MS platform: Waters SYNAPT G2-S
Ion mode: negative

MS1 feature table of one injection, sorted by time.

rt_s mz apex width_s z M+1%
16 243.999 1.5e2 55 - -
16 333.201 1.2e2 38 - -
19 233.947 1.2e2 29 - -
22 337.174 1.5e2 26 - -
22 145.028 1.5e2 49 - -
22 240.029 1.1e2 20 - -
25 251.131 1.1e2 38 - -
28 354.210 1.5e2 26 - -
28 301.161 1.2e2 38 - -
28 188.942 1.2e2 20 - -
33 267.160 1.8e2 32 - -
33 457.300 1.7e2 41 - -
33 489.281 1.4e2 37 - -
33 463.288 1.0e2 17 - -
33 297.132 1.0e2 37 - -
36 169.095 1.8e2 46 - -
36 189.064 1.6e2 44 - -
36 214.022 1.2e2 23 - -
36 293.138 1.0e2 17 - -
39 209.088 1.6e2 29 - -
39 235.891 1.3e2 90 - -
39 197.025 1.3e2 23 - -
39 238.932 1.1e2 17 - -
39 323.180 9.9e1 29 - -
39 443.283 9.1e1 29 - -
42 229.148 1.9e2 34 - -
42 269.177 1.8e2 26 - -
42 431.167 1.5e2 64 - -
42 146.995 1.4e2 52 - -
42 281.140 1.3e2 35 - -
42 324.989 1.1e2 61 - -
42 329.191 1.1e2 29 - -
42 363.104 1.1e2 32 - -
42 285.168 1.0e2 49 - -
42 238.075 9.9e1 12 - -
42 125.107 9.3e1 35 - -
45 424.165 1.9e2 29 - -
45 215.133 1.3e2 49 - -
45 441.283 1.2e2 32 - -
48 485.325 1.8e2 52 - -
48 185.017 1.6e2 67 - -
48 308.153 1.5e2 26 - -
48 363.887 1.3e2 20 - -
48 223.138 1.3e2 26 - -
51 215.972 1.7e2 21 - -
51 347.697 1.4e2 17 - -
51 183.111 1.3e2 26 - -
51 185.124 1.1e2 17 - -
51 361.884 1.1e2 26 - -
54 230.769 2.0e2 38 - -
54 376.056 1.4e2 52 - -
54 213.154 1.2e2 55 - -
54 260.880 1.2e2 23 - -
54 389.145 1.0e2 23 - -
54 469.264 1.0e2 40 - -
57 485.256 2.6e2 17 - -
57 529.278 1.8e2 29 - -
57 243.181 1.4e2 81 - -
57 337.162 1.1e2 40 - -
62 367.204 1.5e2 52 - -
62 239.095 1.3e2 43 - -
62 237.114 1.3e2 29 - -
62 258.053 1.2e2 32 - -
62 514.294 1.2e2 23 - -
62 499.338 1.1e2 20 - -
62 160.851 1.1e2 43 - -
65 338.201 2.0e2 87 - -
65 395.160 1.6e2 37 - -
65 239.071 1.6e2 55 - -
65 463.288 1.5e2 17 - -
65 251.059 9.9e1 23 - -
65 271.191 9.7e1 23 - -
68 293.208 1.6e2 43 - -
68 285.205 1.6e2 70 - -
68 350.117 1.5e2 32 - -
68 67.042 1.2e2 35 - -
68 429.267 1.1e2 37 - -
68 306.073 1.0e2 29 - -
68 324.693 9.8e1 29 - -
68 275.164 9.0e1 29 - -
71 191.041 1.8e2 29 - -
71 186.930 1.8e2 52 - -
71 243.198 1.6e2 69 - -
71 162.847 1.3e2 58 - -
71 217.969 1.2e2 26 - -
74 146.993 1.2e2 35 - -
74 136.993 1.2e2 26 - -
74 173.037 1.1e2 58 - -
77 585.329 1.2e2 104 - -
77 125.910 1.1e2 38 - -
77 135.055 9.0e1 26 - -
80 219.107 1.8e2 81 - -
80 251.097 1.6e2 64 - -
80 299.183 1.4e2 46 - -
80 295.130 1.4e2 55 - -
80 293.137 1.2e2 26 - -
80 280.009 9.4e1 20 - -
83 197.026 1.6e2 81 - -
83 237.081 1.5e2 108 - -
83 354.210 1.3e2 64 - -
83 613.356 1.2e2 75 - -
83 439.255 1.2e2 32 - -
86 191.953 1.4e2 43 - -
86 279.124 1.4e2 20 - -
86 310.926 1.3e2 32 - -
86 300.261 1.3e2 35 - -
86 349.233 1.2e2 43 - -
86 210.046 9.9e1 23 - -
91 196.067 1.4e2 128 - -
91 409.176 1.2e2 46 - -
91 451.191 1.2e2 58 - -
91 179.043 1.2e2 55 - -
91 183.109 1.0e2 29 - -
91 223.988 1.0e2 38 - -
94 279.162 2.9e2 99 - -
94 327.259 1.9e2 76 - -
94 301.163 1.6e2 32 - -
94 461.139 1.5e2 23 - -
97 942.563 1.5e2 38 - -
97 337.183 1.3e2 26 - -
97 282.249 1.3e2 29 - -
100 327.212 1.8e2 29 - -
100 225.154 1.4e2 23 - -
100 152.044 1.4e2 116 - -
100 397.145 1.2e2 95 - -
100 257.045 1.1e2 40 - -
100 667.018 9.4e1 23 - -
100 251.023 9.0e1 26 - -
103 395.235 2.1e2 87 - -
103 217.115 1.8e2 119 - -
103 327.252 1.5e2 81 - -
103 443.283 1.4e2 44 - -
103 287.221 1.2e2 34 - -
103 193.058 1.1e2 29 - -
103 463.285 9.8e1 23 - -
103 199.031 9.6e1 12 - -
103 187.139 9.1e1 46 - -
106 241.110 1.7e2 38 - -
106 213.118 1.6e2 61 - -
106 215.170 1.2e2 23 - -
106 269.247 1.2e2 44 - -
106 329.190 1.2e2 26 - -
109 239.067 1.6e2 52 - -
109 337.163 1.6e2 29 - -
109 967.585 1.5e2 29 - -
109 199.103 1.5e2 61 - -
109 185.089 1.3e2 73 - -
109 269.139 1.2e2 32 - -
109 571.316 1.2e2 26 - -
109 393.219 9.9e1 41 - -
109 323.214 9.5e1 55 - -
112 514.292 1.8e2 32 - -
112 425.245 1.7e2 32 - -
112 209.932 1.4e2 29 - -
112 339.246 1.3e2 23 - -
112 214.055 1.2e2 66 - -
112 383.131 1.2e2 81 - -
112 173.125 1.1e2 29 - -
112 223.032 1.1e2 29 - -
112 278.140 9.7e1 26 - -
112 269.177 9.3e1 18 - -
115 715.423 3.2e2 69 - -
115 940.572 2.5e2 26 - -
115 168.038 2.0e2 64 - -
115 181.059 1.4e2 49 - -
115 295.130 1.4e2 55 - -
120 394.158 1.6e2 70 - -
120 555.230 1.2e2 26 - -
123 228.162 1.4e2 58 - -
123 255.161 1.3e2 41 - -
126 206.014 1.6e2 23 - -
126 385.175 1.4e2 49 - -
126 179.008 1.3e2 24 - -
126 154.023 9.8e1 29 - -
129 185.016 1.6e2 38 - -
129 253.083 1.5e2 87 - -
129 379.202 1.3e2 78 - -
129 69.007 1.3e2 41 - -
129 239.033 1.1e2 29 - -
129 129.027 9.1e1 44 - -
132 313.169 2.7e2 52 - -
132 256.238 2.5e2 110 - -
132 209.052 1.9e2 67 - -
132 299.145 1.7e2 69 - -
132 344.126 1.3e2 24 - -
132 263.128 1.3e2 32 - -
132 223.136 1.2e2 47 - -
135 337.175 2.8e2 136 - -
135 473.281 2.0e2 20 - -
135 349.229 1.4e2 32 - -
135 323.144 1.4e2 43 - -
135 469.258 1.3e2 61 - -
135 287.183 1.2e2 23 - -
135 289.140 1.2e2 29 - -
138 377.258 2.2e2 40 - -
138 443.279 2.1e2 15 - -
138 261.066 2.0e2 90 - -
138 277.177 1.7e2 61 - -
138 514.288 1.6e2 23 - -
138 157.094 1.6e2 21 - -
138 181.057 1.4e2 32 - -
138 158.901 1.4e2 18 - -
138 267.197 1.0e2 29 - -
141 365.185 1.8e2 18 - -
141 309.201 1.7e2 40 - -
141 199.030 1.6e2 58 - -
141 238.073 1.5e2 93 - -
141 405.174 1.4e2 37 - -
141 159.900 1.3e2 20 - -
141 314.161 1.3e2 37 - -
141 153.981 1.3e2 29 - -
144 310.141 2.4e2 20 - -
144 156.881 2.0e2 61 - -
144 395.243 1.6e2 32 - -
144 257.175 1.6e2 20 - -
144 243.161 1.2e2 23 - -
149 233.891 1.8e2 46 - -
149 315.246 1.8e2 58 - -
149 180.818 1.4e2 26 - -
149 169.093 1.2e2 38 - -
152 379.146 1.9e2 20 - -
152 331.113 1.8e2 40 - -
152 289.136 1.8e2 17 - -
152 297.015 1.4e2 35 - -
152 210.043 1.4e2 32 - -
152 237.043 1.4e2 29 - -
152 201.998 1.3e2 46 - -
152 381.141 1.1e2 26 - -
155 356.150 2.8e2 66 - -
155 181.014 1.4e2 61 - -
158 805.341 2.0e2 87 - -
158 135.054 2.0e2 75 - -
158 138.112 1.8e2 35 - -
158 159.985 1.7e2 64 - -
158 186.042 1.7e2 29 - -
158 838.413 1.3e2 61 - -
158 186.050 1.2e2 38 - -
158 409.171 1.2e2 21 - -
161 258.049 1.8e2 20 - -
161 167.114 1.8e2 64 - -
161 1017.556 1.8e2 47 - -
161 157.939 1.5e2 53 - -
161 156.901 1.4e2 64 - -
161 489.273 1.4e2 15 - -
164 515.298 2.4e2 46 - -
164 716.423 2.2e2 29 - -
164 461.138 1.7e2 18 - -
164 377.071 1.5e2 23 - -
164 627.363 1.4e2 26 - -
164 368.223 1.4e2 29 - -
164 441.239 1.3e2 21 - -
164 210.080 1.3e2 32 - -
167 309.198 1.9e2 32 - -
167 207.045 1.5e2 64 - -
167 295.152 1.5e2 113 - -
167 280.962 1.5e2 43 - -
167 409.166 1.4e2 52 - -
167 211.137 1.4e2 32 - -
167 146.994 1.2e2 38 - -
167 263.164 1.2e2 32 - -
170 171.109 1.9e2 148 - -
170 281.138 1.7e2 69 - -
170 158.881 1.4e2 29 - -
170 215.132 1.3e2 81 - -
170 160.900 1.3e2 61 - -
170 378.145 1.2e2 32 - -
173 505.322 1.9e2 26 - -
173 162.027 1.7e2 72 - -
173 306.070 1.7e2 78 - -
173 217.111 1.7e2 32 - -
173 289.139 1.7e2 38 - -
173 168.035 1.5e2 20 - -
173 239.094 1.2e2 23 - -
181 950.586 2.6e2 119 - -
181 327.256 1.7e2 61 - -
181 196.990 1.7e2 53 - -
181 350.115 1.5e2 93 - -
181 214.053 1.3e2 26 - -
181 237.113 1.3e2 23 - -
181 296.038 1.0e2 35 - -
184 315.248 2.6e2 145 - -
184 116.943 2.4e2 102 - -
184 152.043 2.2e2 116 - -
184 473.276 1.7e2 35 - -
187 283.151 1.5e2 72 - -
187 145.059 1.3e2 21 - -
190 410.145 3.2e2 101 - -
190 136.992 1.8e2 64 - -
190 156.884 1.7e2 15 - -
190 154.022 1.5e2 38 - -
190 153.980 1.5e2 29 - -
190 185.016 1.2e2 18 - -
193 206.013 1.6e2 67 - -
193 285.166 1.5e2 12 - -
193 341.262 1.5e2 26 - -
193 377.149 1.5e2 53 - -
196 962.565 2.6e2 29 - -
196 310.144 2.0e2 194 - -
196 254.040 2.0e2 23 - -
196 411.146 1.7e2 41 - -
196 397.145 1.7e2 21 - -
196 338.115 1.6e2 81 - -
196 223.136 1.3e2 32 - -
196 329.225 1.0e2 18 - -
199 514.294 3.1e2 116 - -
199 395.243 2.9e2 38 - -
199 433.312 1.6e2 128 - -
199 243.197 1.5e2 66 - -
199 409.172 1.4e2 32 - -
199 159.074 1.4e2 49 - -
202 295.173 2.5e2 73 - -
202 242.083 2.4e2 238 - -
202 328.176 2.3e2 210 - -
202 239.068 2.2e2 78 - -
202 223.987 1.8e2 55 - -
202 544.279 1.8e2 93 - -
202 238.072 1.8e2 14 - -
202 469.261 1.5e2 20 - -
202 154.070 1.2e2 32 - -
202 281.103 1.2e2 40 - -
202 295.128 1.2e2 26 - -
207 313.170 3.0e2 38 - -
207 724.454 2.1e2 55 - -
207 423.143 2.0e2 58 - -
207 402.145 1.9e2 49 - -
207 316.941 1.9e2 133 - -
207 545.279 1.9e2 20 - -
207 180.084 1.5e2 20 - -
207 323.116 1.5e2 61 - -
207 280.163 1.4e2 29 - -
210 395.231 2.8e2 134 - -
210 503.287 2.5e2 29 - -
210 510.282 2.3e2 55 - -
210 599.338 2.0e2 95 - -
210 429.266 2.0e2 43 - -
210 255.160 1.8e2 52 - -
210 469.132 1.8e2 81 - -
210 451.192 1.7e2 32 - -
210 449.271 1.7e2 58 - -
210 485.194 1.7e2 29 - -
210 441.176 1.6e2 32 - -
210 183.108 1.4e2 61 - -
210 138.112 1.4e2 37 - -
213 475.147 3.0e2 180 - -
213 424.158 2.7e2 312 - -
213 267.157 2.4e2 183 - -
213 257.211 2.3e2 61 - -
213 93.057 2.2e2 12 - -
213 285.239 2.0e2 78 - -
213 381.180 1.9e2 99 - -
213 251.130 1.6e2 113 - -
213 655.395 1.5e2 20 - -
213 197.026 1.5e2 44 - -
213 485.254 1.4e2 46 - -
213 294.130 1.3e2 67 - -
216 505.324 2.7e2 58 - -
216 179.044 2.6e2 41 - -
216 394.159 2.2e2 81 - -
216 152.987 2.2e2 87 - -
216 257.041 2.2e2 78 - -
216 485.322 2.2e2 165 - -
216 368.222 2.1e2 119 - -
216 263.129 1.9e2 70 - -
216 308.144 1.9e2 38 - -
216 489.275 1.8e2 15 - -
216 339.244 1.8e2 69 - -
216 383.130 1.8e2 90 - -
216 181.015 1.7e2 21 - -
216 228.162 1.5e2 29 - -
219 185.968 2.8e2 44 - -
219 181.058 2.7e2 64 - -
219 382.166 2.6e2 32 - -
219 669.407 2.6e2 92 - -
219 461.135 2.5e2 160 - -
219 351.175 2.5e2 67 - -
219 281.137 2.5e2 145 - -
219 1031.474 2.3e2 113 - -
219 354.207 2.1e2 90 - -
219 354.193 2.1e2 79 - -
219 405.250 1.9e2 76 - -
219 506.309 1.6e2 41 - -
219 373.156 1.6e2 29 - -
219 269.174 1.6e2 12 - -
219 185.088 1.3e2 15 - -
222 395.247 2.7e2 267 - -
222 277.179 2.4e2 165 - -
222 287.219 2.3e2 139 - -
222 313.098 2.2e2 116 - -
222 585.323 2.0e2 168 - -
222 426.227 2.0e2 21 - -
222 309.201 2.0e2 73 - -
222 429.132 1.9e2 21 - -
222 217.113 1.8e2 40 - -
222 379.202 1.7e2 128 - -
222 327.118 1.5e2 32 - -
222 189.062 1.5e2 29 - -
222 235.066 1.2e2 95 - -
225 253.143 3.1e2 101 - -
225 250.145 3.0e2 149 - -
225 613.354 2.4e2 235 - -
